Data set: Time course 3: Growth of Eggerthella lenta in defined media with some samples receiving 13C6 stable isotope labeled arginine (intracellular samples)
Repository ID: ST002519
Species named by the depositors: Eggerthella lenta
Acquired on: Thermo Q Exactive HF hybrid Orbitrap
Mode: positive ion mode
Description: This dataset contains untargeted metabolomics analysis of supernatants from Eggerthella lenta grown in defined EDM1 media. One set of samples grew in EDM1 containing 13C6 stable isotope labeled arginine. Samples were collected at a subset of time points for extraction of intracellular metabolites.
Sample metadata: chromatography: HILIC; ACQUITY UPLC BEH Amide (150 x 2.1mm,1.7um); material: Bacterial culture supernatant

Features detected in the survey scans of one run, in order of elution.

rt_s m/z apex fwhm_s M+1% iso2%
620 76.0757 3.2e4 4 - -
620 214.9715 1.9e5 14 - -
620 213.2132 1.8e5 19 - -
620 195.1229 5.8e4 18 - -
620 495.8145 4.7e4 30 - -
620 540.3318 3.6e4 14 - -
620 196.9432 3.4e4 15 - -
621 114.1278 3.0e4 38 - -
622 198.1769 2.5e5 7 - -
622 628.8850 3.2e4 9 - -
622 214.1192 1.4e5 10 - -
623 214.0536 8.0e4 8 - -
623 139.0868 3.0e4 12 - -
624 214.1242 1.0e5 7 - -
624 119.0712 2.6e4 10 - -
625 101.0791 1.2e5 6 - -
625 213.9756 5.8e4 23 - -
625 214.0293 2.6e5 6 - -
625 215.1510 4.4e4 21 - -
625 73.0889 3.5e4 14 - -
626 215.1048 1.6e5 9 - -
626 214.9775 1.2e5 9 - -
626 213.2074 1.0e5 9 - -
626 159.0265 6.7e4 16 - -
626 214.0457 6.7e4 14 - -
626 228.2323 4.0e4 8 - -
627 255.9444 5.4e4 22 - -
627 177.9579 3.4e4 6 - -
627 103.0543 2.7e4 19 - -
627 198.1769 2.6e5 22 - -
627 78.0422 5.4e4 5 - -
627 161.0264 3.1e4 12 - -
627 155.0816 3.0e4 12 - -
628 170.1174 2.8e4 28 - -
629 214.0671 2.8e5 9 - -
629 197.1677 1.1e5 10 - -
629 220.9344 5.6e4 37 - -
629 156.1020 3.4e4 10 - -
629 185.9885 3.1e4 7 - -
629 115.1231 2.8e4 19 - -
629 146.0600 2.6e4 7 - -
630 143.9969 2.7e5 34 - -
630 70.0652 1.9e5 7 - -
630 61.0399 1.7e5 20 - -
630 214.1511 1.2e5 5 - -
630 214.1278 6.7e4 8 - -
631 74.0601 1.9e5 3 - -
631 214.0635 1.6e5 5 - -
631 119.0856 7.0e4 11 - -
631 193.9297 3.5e4 5 - -
631 142.9766 3.2e4 19 - -
631 140.0821 3.1e4 11 - -
631 157.1335 3.0e4 20 - -
631 97.9688 2.5e5 20 - -
631 271.9171 1.1e5 29 - -
631 214.9173 6.3e4 14 - -
631 152.9473 5.9e4 16 - -
631 512.8233 3.3e4 16 - -
632 88.0758 2.2e5 32 - -
632 198.1954 6.4e4 8 - -
632 185.0230 4.8e4 28 - -
632 95.0604 3.7e4 16 - -
632 73.0889 3.7e4 9 - -
632 133.0319 2.9e4 23 - -
633 214.0298 2.9e5 3 - -
633 197.1679 7.9e4 4 - -
633 214.0405 6.1e4 9 - -
633 117.0659 3.3e4 14 - -
633 99.5311 4.0e4 12 - -
633 417.8475 3.1e4 13 - -
635 518.3179 3.7e4 27 - -
635 196.1216 3.6e4 6 - -
635 215.1049 1.2e5 9 - -
635 197.1678 7.0e4 5 - -
635 628.3843 6.6e4 3 - -
635 282.9056 6.1e4 7 - -
635 200.0743 6.0e4 24 - -
635 88.9526 4.5e4 28 - -
635 106.0496 2.8e4 7 - -
635 119.0714 2.7e4 13 - -
636 214.0351 2.5e5 6 - -
636 214.0569 1.1e5 29 - -
636 214.1280 8.3e4 35 - -
636 298.8779 7.8e4 34 - -
636 119.0855 6.7e4 5 - -
636 198.1738 5.9e4 10 - -
636 150.1126 4.3e4 34 - -
636 101.1073 3.8e4 14 - -
636 198.2366 3.4e4 12 - -
636 166.0978 3.1e4 34 - -
636 85.0760 3.0e4 13 - -
636 339.0696 2.9e4 9 - -
637 86.0601 2.2e5 32 - -
637 196.2204 6.5e4 27 - -
637 195.1236 4.9e4 16 - -
637 495.8147 3.8e4 13 - -
637 223.0545 3.8e4 13 - -
637 102.9703 3.1e4 24 - -
637 114.9563 2.9e4 22 - -
637 214.0639 1.8e5 7 - -
